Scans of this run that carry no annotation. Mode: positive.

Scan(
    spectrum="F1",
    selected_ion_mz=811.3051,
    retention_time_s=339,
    peaks=[(183.016,10),(184.075,11),(220.269,10),(409.163,21),(425.134,100),(426.134,26),(427.130,14),(428.145,9),(569.870,9),(728.011,9)]
)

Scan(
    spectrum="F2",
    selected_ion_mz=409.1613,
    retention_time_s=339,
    peaks=[(124.119,16),(126.062,14),(144.063,14),(176.033,14),(184.077,15),(189.005,14),(266.966,14),(277.942,15),(298.941,15),(409.160,100)]
)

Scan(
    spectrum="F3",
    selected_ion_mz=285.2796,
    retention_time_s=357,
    peaks=[(84.954,18),(102.087,20),(106.082,21),(115.052,24),(168.042,15),(197.006,20),(226.248,15),(244.277,16),(251.150,24),(270.278,100)]
)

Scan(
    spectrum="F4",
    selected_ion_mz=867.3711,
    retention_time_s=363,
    peaks=[(86.092,11),(163.055,9),(209.068,8),(453.169,100),(454.171,27),(455.160,16),(495.871,8),(538.188,8),(605.540,8),(762.327,9)]
)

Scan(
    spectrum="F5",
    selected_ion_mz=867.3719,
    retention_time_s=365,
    peaks=[(184.080,2),(308.954,2),(437.196,6),(451.680,2),(453.168,100),(454.170,28),(455.167,11),(456.167,3),(468.712,2),(473.445,3)]
)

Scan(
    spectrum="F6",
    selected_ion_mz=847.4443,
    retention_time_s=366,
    peaks=[(119.085,18),(135.080,12),(281.138,15),(313.133,3),(415.210,32),(416.217,11),(432.234,6),(437.039,4),(437.195,100),(438.193,12)]
)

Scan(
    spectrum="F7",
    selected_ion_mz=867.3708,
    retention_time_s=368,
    peaks=[(238.038,1),(254.087,1),(437.189,2),(440.758,1),(453.167,100),(453.247,2),(454.170,29),(454.300,1),(455.169,13),(456.171,3)]
)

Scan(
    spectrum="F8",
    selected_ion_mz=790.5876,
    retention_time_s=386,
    peaks=[(98.973,14),(117.085,15),(175.131,21),(184.070,100),(338.284,15),(429.438,13),(603.541,21),(605.549,14),(606.541,25),(701.383,13)]
)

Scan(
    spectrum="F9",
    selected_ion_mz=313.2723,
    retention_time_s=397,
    peaks=[(87.112,39),(88.071,39),(106.084,60),(126.074,39),(149.091,41),(176.096,42),(243.184,37),(267.100,35),(272.289,54),(298.307,100)]
)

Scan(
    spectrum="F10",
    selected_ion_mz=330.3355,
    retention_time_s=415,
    peaks=[(88.070,17),(98.981,12),(103.033,12),(186.923,11),(188.146,14),(192.137,11),(215.093,14),(249.236,15),(312.322,12),(330.335,100)]
)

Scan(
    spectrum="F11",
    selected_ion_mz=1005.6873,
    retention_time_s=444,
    peaks=[(107.081,9),(125.076,10),(184.071,13),(487.961,9),(524.372,100),(524.477,8),(525.373,26),(527.319,8),(546.354,28),(689.280,9)]
)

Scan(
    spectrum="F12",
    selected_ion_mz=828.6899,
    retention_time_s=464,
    peaks=[(184.071,100),(264.268,20),(265.270,16),(630.614,18),(632.624,19),(647.615,15),(648.629,20),(649.635,20),(810.687,25),(811.693,16)]
)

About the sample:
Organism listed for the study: Homo sapiens
MS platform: maXis
Preparation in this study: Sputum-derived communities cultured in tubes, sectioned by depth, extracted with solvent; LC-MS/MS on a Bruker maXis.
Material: sputum culture section
Treatment: untreated
Title: 3D WinCF Tubes
MassIVE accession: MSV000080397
